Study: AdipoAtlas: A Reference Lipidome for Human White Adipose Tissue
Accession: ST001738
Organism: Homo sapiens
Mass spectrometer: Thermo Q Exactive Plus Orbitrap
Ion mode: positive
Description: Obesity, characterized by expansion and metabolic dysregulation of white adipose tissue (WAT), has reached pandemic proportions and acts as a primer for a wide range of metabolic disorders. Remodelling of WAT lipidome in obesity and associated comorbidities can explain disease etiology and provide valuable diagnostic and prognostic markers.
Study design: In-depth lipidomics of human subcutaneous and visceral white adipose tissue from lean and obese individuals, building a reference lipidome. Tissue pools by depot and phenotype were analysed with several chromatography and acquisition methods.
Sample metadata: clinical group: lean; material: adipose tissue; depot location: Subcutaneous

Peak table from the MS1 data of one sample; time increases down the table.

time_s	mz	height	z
122	302.680	3.3e5	-
122	403.238	3.0e5	-
122	281.436	2.6e5	-
122	500.343	2.4e5	-
122	210.028	2.4e5	-
122	238.253	2.4e5	-
123	301.286	1.5e6	-
123	374.578	6.1e5	-
123	625.283	5.5e5	1
123	539.267	3.6e5	-
123	159.016	3.2e5	-
123	471.340	3.2e5	-
123	300.238	3.1e5	-
123	253.272	3.0e5	-
123	853.097	2.4e5	-
123	300.345	2.3e5	-
123	158.027	2.0e6	-
123	824.565	8.5e5	-
123	300.119	5.6e5	-
123	300.306	5.2e5	-
123	507.871	4.6e5	-
123	252.138	4.0e5	-
123	564.403	2.4e5	-
124	171.101	1.5e6	1
124	281.185	5.8e5	-
124	300.122	3.9e5	-
124	300.268	3.6e5	-
124	418.226	3.5e5	-
124	593.907	2.9e5	-
124	645.913	2.8e5	-
124	300.323	2.5e5	-
124	364.269	2.2e6	1
124	264.232	8.5e5	-
124	347.243	7.3e5	1
124	227.200	6.3e5	-
124	557.377	5.8e5	2
124	646.525	4.5e5	1
124	167.048	3.2e5	-
124	421.225	2.7e5	-
124	745.513	2.4e5	-
124	300.252	2.4e5	-
125	609.309	2.8e6	-
125	151.098	1.3e6	-
125	249.225	9.5e5	-
125	606.413	5.9e5	2
125	264.268	5.0e5	-
125	313.141	4.4e5	-
125	160.970	3.2e5	-
125	535.316	2.5e5	-
125	521.385	2.3e5	-
125	606.360	1.1e6	1
125	284.259	6.7e5	-
125	369.225	5.8e5	1
125	374.913	5.2e5	-
125	301.303	3.7e5	-
125	300.461	3.5e5	-
125	211.094	3.1e5	-
125	214.084	2.8e5	-
125	176.989	2.6e5	-
125	185.081	2.6e5	-
125	852.090	2.5e5	-
126	230.102	3.2e5	-
126	171.102	1.8e6	-
126	211.109	5.5e5	-
126	272.258	3.3e5	-
126	548.364	3.0e5	-
127	525.288	2.5e6	-
127	811.051	1.1e6	1
127	160.973	3.2e5	-
127	576.322	3.1e5	-
127	561.364	3.0e5	-
127	318.170	2.8e5	-
127	632.385	2.5e5	-
127	158.027	2.6e6	-
127	199.189	9.0e5	-
127	413.348	7.2e5	1
127	550.388	5.5e5	-
127	282.287	4.2e5	-
127	346.707	3.8e5	-
127	286.283	3.5e5	-
127	192.106	3.0e5	-
127	286.266	2.6e5	-
127	155.047	2.4e5	-
128	273.117	7.4e5	-
128	161.082	5.0e5	-
128	544.365	3.9e5	-
128	336.568	3.6e5	-
128	282.272	2.5e5	-
128	692.406	7.0e5	-
128	592.398	6.3e5	-
128	811.553	6.0e5	-
128	503.306	3.2e5	-
129	413.244	3.4e5	-
129	550.889	2.6e5	-
129	167.093	3.0e5	-
130	534.312	7.9e5	-
130	227.128	5.3e5	-
130	592.900	3.9e5	-
130	645.411	3.1e5	-
130	272.186	2.0e6	1
